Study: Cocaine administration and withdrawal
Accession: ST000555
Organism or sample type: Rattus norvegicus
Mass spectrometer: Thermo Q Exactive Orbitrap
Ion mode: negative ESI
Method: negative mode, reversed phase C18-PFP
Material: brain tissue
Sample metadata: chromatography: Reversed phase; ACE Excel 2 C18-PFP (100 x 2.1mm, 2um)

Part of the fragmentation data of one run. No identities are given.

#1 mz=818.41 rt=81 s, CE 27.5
mz,intensity
485.16,3
617.30,5
656.18,28
677.33,28
698.18,26
706.97,13
737.15,100
758.25,64
779.13,77
788.14,60

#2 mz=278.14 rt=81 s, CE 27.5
mz,intensity
100.99,6
116.00,14
158.12,6
160.92,10
188.04,100
200.09,3
218.11,13
230.09,47
259.93,11

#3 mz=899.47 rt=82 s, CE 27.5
mz,intensity
698.30,13
737.27,42
758.29,28
779.30,28
788.02,13
818.13,100
818.73,24
839.24,58
860.25,90
869.33,37

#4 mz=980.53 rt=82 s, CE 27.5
mz,intensity
779.23,11
818.40,44
839.39,16
860.12,23
869.21,16
899.29,100
920.48,45
941.48,68
950.19,24
950.84,11

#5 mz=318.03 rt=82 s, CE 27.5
mz,intensity
273.97,100

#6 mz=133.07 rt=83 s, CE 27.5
mz,intensity
133.15,100

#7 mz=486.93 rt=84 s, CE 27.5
mz,intensity
200.06,5
243.10,100

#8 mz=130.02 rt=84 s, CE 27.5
mz,intensity
130.12,100

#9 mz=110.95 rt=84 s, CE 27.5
mz,intensity
110.93,100

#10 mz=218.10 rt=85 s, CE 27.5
mz,intensity
87.95,100
146.06,7

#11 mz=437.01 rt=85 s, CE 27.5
mz,intensity
218.17,100

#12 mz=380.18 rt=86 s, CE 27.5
mz,intensity
180.01,1
181.04,1
219.06,6
234.06,13
235.10,2
251.04,11
252.22,2
318.20,2
362.19,100
363.15,17

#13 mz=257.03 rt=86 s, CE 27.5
mz,intensity
125.09,100

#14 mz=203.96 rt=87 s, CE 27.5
mz,intensity
159.95,100
161.01,4

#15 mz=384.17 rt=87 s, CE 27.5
mz,intensity
128.95,7
134.89,100
136.10,5
176.02,20
187.97,26
189.04,2
247.98,68
249.05,4
254.06,9
282.85,5

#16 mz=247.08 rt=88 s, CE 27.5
mz,intensity
117.89,100
128.01,53

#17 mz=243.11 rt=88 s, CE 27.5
mz,intensity
156.03,3
179.95,6
198.01,100
199.03,2
200.37,3
201.09,14
225.95,2

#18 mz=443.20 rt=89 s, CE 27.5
mz,intensity
326.13,86
327.17,17
355.24,12
357.18,25
381.16,48
399.17,67
400.44,28
401.19,100
402.19,25
425.07,28

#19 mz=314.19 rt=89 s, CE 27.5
mz,intensity
152.02,100

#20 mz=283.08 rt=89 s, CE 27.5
mz,intensity
96.90,100
150.06,1
173.98,5
203.05,45
204.11,5
238.95,2
265.32,3
266.21,2

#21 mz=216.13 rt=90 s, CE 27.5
mz,intensity
79.90,16
80.93,12
95.90,2
135.93,100
137.08,7
186.04,1
197.02,2
216.02,9

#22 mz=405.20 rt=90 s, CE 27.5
mz,intensity
170.94,36
183.13,67
221.00,33
224.95,38
360.24,76
361.52,51
362.20,70
386.18,100
387.10,37
388.21,30

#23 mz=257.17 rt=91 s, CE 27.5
mz,intensity
151.99,5
166.98,100
168.06,6
176.91,1
208.97,5
214.04,1
216.07,6
242.09,1

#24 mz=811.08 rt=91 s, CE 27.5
mz,intensity
405.13,100

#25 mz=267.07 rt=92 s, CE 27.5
mz,intensity
135.08,100

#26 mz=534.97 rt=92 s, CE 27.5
mz,intensity
267.12,100

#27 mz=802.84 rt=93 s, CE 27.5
mz,intensity
267.14,61
534.95,100

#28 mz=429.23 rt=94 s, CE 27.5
mz,intensity
134.98,100
135.94,3

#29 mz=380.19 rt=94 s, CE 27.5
mz,intensity
146.06,3
179.11,1
200.05,3
263.07,5
290.10,3
308.07,100
309.18,11
362.10,21
363.15,3

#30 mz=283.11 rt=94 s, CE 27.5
mz,intensity
132.97,2
149.98,100
150.98,12

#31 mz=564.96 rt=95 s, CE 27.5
mz,intensity
282.21,100

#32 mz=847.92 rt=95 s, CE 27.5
mz,intensity
282.05,44
564.99,100

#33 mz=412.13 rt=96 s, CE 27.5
mz,intensity
128.01,7
135.06,31
283.06,100
284.09,4

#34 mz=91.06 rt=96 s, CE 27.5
mz,intensity
58.98,6
70.98,7
74.88,1
89.02,4
90.84,100

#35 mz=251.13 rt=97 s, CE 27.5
mz,intensity
121.06,2
127.97,1
134.99,100
135.98,6
161.04,5
233.13,2

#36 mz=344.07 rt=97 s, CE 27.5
mz,intensity
151.03,3
190.03,35
233.99,8
258.08,4
282.08,16
285.13,6
299.17,6
300.05,100
302.12,14
326.16,11

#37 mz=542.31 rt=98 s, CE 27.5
mz,intensity
290.06,21
344.13,10
425.20,32
445.24,22
452.27,22
470.27,100
471.17,24
523.14,11
524.22,31
525.19,12

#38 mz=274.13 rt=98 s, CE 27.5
mz,intensity
173.07,12
230.06,100
231.11,2
256.08,2

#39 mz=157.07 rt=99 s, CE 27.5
mz,intensity
114.97,100
157.00,32

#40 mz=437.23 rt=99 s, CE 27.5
mz,intensity
128.03,6
262.99,3
275.03,4
289.96,9
308.07,28
309.27,5
362.11,32
363.16,4
419.13,100
420.10,17

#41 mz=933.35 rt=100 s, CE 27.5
mz,intensity
743.34,8
744.43,2
761.31,2
841.31,3
897.36,5
898.40,3
915.36,100
916.43,42

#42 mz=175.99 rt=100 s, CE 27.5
mz,intensity
131.00,1
132.10,1
132.99,1
146.98,2
147.97,10
149.04,1
156.94,1
175.98,100

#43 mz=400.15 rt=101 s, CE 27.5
mz,intensity
194.09,100
195.01,5
238.01,28
356.04,62
357.16,4
381.94,2

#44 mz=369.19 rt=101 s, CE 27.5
mz,intensity
168.95,12
181.08,17
199.02,63
202.03,65
242.94,65
248.98,19
261.02,52
271.06,20
279.00,19
352.05,100

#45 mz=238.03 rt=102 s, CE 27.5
mz,intensity
194.06,100

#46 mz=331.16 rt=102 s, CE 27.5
mz,intensity
287.14,100
288.18,14
313.19,2

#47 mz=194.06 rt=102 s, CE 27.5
mz,intensity
122.06,4
122.97,100
124.08,7
134.96,20
135.93,3
150.90,3
152.09,3
165.13,2
176.86,2
194.08,61

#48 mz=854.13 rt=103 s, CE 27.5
mz,intensity
272.14,15
372.02,21
501.17,57
502.23,3
581.14,15
692.05,2
725.14,100
726.22,5
836.24,15
837.39,2

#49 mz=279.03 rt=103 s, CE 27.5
mz,intensity
191.05,3
233.10,5
234.98,100
236.07,13

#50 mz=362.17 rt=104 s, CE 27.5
mz,intensity
127.13,3
179.99,13
190.04,16
216.02,2
233.96,100
235.12,11
238.03,7
256.10,4
343.07,3
344.15,3

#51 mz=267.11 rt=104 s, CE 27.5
mz,intensity
194.14,4
206.03,37
206.95,1
221.99,1
223.06,9
250.10,100
250.97,2

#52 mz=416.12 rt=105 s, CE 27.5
mz,intensity
125.01,100
126.03,6
176.04,6
222.91,6
230.04,26
290.05,22
372.23,6
373.09,28
374.11,31
399.07,7

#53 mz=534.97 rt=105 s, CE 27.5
mz,intensity
205.95,5
250.10,3
267.07,100

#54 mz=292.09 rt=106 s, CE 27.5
mz,intensity
100.97,5
130.09,14
161.02,7
172.17,5
202.07,100
214.06,3
232.06,10
244.12,43
273.98,8

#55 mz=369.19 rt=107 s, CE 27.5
mz,intensity
169.07,8
181.06,11
199.03,36
201.98,38
243.02,33
249.03,11
261.00,23
271.17,9
279.00,10
352.04,100

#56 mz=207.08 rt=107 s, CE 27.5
mz,intensity
108.95,1
189.97,100

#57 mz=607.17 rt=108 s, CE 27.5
mz,intensity
224.11,5
270.15,7
284.02,4
292.04,5
313.25,4
314.10,24
355.21,4
427.27,13
445.12,39
517.13,100

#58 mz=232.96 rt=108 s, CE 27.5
mz,intensity
80.87,2
96.92,2
153.03,100
154.03,2

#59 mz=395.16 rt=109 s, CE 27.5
mz,intensity
135.10,4
233.07,3
241.05,1
315.02,100
316.16,14
377.08,3

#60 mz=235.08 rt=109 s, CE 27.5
mz,intensity
80.95,4
82.00,2
82.93,2
96.90,3
98.98,2
122.97,1
152.94,67
153.94,100
154.98,11
156.08,1

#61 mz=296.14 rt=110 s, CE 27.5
mz,intensity
132.99,10
149.91,100
151.05,7
164.14,2
191.05,4
205.98,13
207.02,1
255.06,2
264.05,6
278.03,5

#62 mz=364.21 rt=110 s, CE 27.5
mz,intensity
147.04,2
217.15,2
277.09,100
278.11,14
319.03,4
320.07,2
321.01,1
346.19,1

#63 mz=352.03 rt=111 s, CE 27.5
mz,intensity
308.09,100
334.17,3

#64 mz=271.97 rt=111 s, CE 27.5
mz,intensity
192.00,100
193.14,5

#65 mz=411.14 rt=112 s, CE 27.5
mz,intensity
127.95,100
133.97,70
272.98,2
281.37,3
282.08,19
337.88,1
366.07,2
368.18,1
393.09,3
394.04,2

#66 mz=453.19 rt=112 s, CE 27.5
mz,intensity
187.10,3
195.15,2
213.10,5
221.05,10
231.13,100
232.13,4
337.14,11
343.26,5
434.08,2
435.19,9

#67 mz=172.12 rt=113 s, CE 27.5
mz,intensity
73.01,2
153.98,100
172.09,23

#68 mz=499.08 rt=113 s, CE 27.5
mz,intensity
142.99,1
179.08,5
210.05,3
225.97,11
254.07,15
272.03,100
306.08,1
370.20,2
481.22,2

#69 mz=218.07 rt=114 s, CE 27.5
mz,intensity
173.99,100
175.11,5

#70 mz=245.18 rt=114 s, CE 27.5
mz,intensity
74.00,3
129.03,7
130.92,3
170.09,5
173.00,100
174.06,4
226.05,1
227.15,20
228.16,1

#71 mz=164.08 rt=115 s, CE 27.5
mz,intensity
71.89,2
147.05,100
163.99,46

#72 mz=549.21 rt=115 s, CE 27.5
mz,intensity
190.03,34
192.13,15
196.01,21
310.09,26
343.12,10
352.09,58
353.29,17
354.10,48
358.08,81
387.08,100

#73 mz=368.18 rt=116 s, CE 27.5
mz,intensity
146.88,12
163.99,53
165.06,9
259.07,100
287.20,53
288.28,10
306.06,6
324.22,7
350.30,6
351.09,30

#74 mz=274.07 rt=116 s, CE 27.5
mz,intensity
192.02,10
194.08,100
195.13,10

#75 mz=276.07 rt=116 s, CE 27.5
mz,intensity
191.94,4
193.09,10
194.07,46
195.03,100
195.98,9
231.10,1

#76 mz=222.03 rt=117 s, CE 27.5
mz,intensity
178.17,100

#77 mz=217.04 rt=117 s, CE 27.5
mz,intensity
79.90,7
80.88,15
96.87,3
137.02,100
138.05,7
216.93,10

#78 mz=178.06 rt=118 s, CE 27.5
mz,intensity
57.97,9
119.10,1
178.04,100

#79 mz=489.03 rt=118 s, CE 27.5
mz,intensity
164.08,2
178.08,57
222.00,100
235.99,2
445.20,1

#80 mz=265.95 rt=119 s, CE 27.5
mz,intensity
130.01,1
133.94,100
154.07,2
205.18,7
206.06,1
220.99,1
222.07,7
223.13,4
247.98,1
249.13,2

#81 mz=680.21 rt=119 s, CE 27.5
mz,intensity
194.11,13
221.03,15
323.05,5
340.94,5
383.20,28
407.15,15
483.93,6
485.12,100
486.11,13
662.97,10

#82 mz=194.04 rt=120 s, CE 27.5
mz,intensity
104.95,2
105.82,2
120.98,13
123.19,3
138.91,2
148.91,100
149.96,7
166.06,11
178.97,36
194.00,69

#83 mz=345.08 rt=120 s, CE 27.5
mz,intensity
206.06,1
263.07,19
265.12,100
266.09,14

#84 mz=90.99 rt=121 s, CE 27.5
mz,intensity
59.00,6
70.89,7
88.91,3
90.95,100

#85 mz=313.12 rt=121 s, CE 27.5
mz,intensity
231.05,1
233.11,100
234.20,13
268.02,7
269.14,2

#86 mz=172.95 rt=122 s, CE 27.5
mz,intensity
79.89,1
93.04,7
128.87,1
130.90,2
146.03,61
147.04,4
154.06,10
155.06,1
172.95,100

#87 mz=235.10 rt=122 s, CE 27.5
mz,intensity
73.91,9
120.88,1
134.02,1
159.97,100
161.08,5
191.05,53
192.09,4
217.13,1

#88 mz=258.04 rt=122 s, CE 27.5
mz,intensity
79.80,1
80.92,7
178.03,100
179.12,9
194.05,1

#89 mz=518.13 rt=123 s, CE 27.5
mz,intensity
194.03,100

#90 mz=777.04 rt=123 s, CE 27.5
mz,intensity
258.09,100
518.25,4
540.12,1

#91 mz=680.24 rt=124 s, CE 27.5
mz,intensity
194.19,12
221.12,17
280.96,3
322.99,5
338.05,9
383.11,10
407.24,32
408.23,6
485.14,100
486.19,10

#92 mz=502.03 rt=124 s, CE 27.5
mz,intensity
161.03,3
178.93,18
221.11,2
262.87,2
323.09,100
382.90,1
458.25,2
483.02,2
483.99,1

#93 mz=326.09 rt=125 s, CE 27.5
mz,intensity
100.89,2
161.11,2
164.08,18
206.11,2
236.10,100
248.16,2
266.11,6
278.00,53
307.77,5

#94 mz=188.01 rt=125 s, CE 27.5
mz,intensity
143.95,100

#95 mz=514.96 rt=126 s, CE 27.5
mz,intensity
144.02,2
164.02,5
187.92,100
235.99,12
278.10,4
326.00,74

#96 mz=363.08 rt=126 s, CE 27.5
mz,intensity
205.05,2
207.18,3
222.09,10
237.07,100
238.09,12
268.12,4
280.97,5
283.08,12
284.23,2
347.99,2

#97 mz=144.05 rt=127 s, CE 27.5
mz,intensity
98.91,1
124.95,1
143.96,100

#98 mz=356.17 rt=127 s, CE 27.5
mz,intensity
194.12,100

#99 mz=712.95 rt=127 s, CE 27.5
mz,intensity
356.06,100

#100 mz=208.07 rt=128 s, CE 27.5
mz,intensity
119.01,4
120.01,19
121.11,7
145.00,4
146.10,8
163.15,5
164.09,100
188.99,4
190.01,7
191.02,2
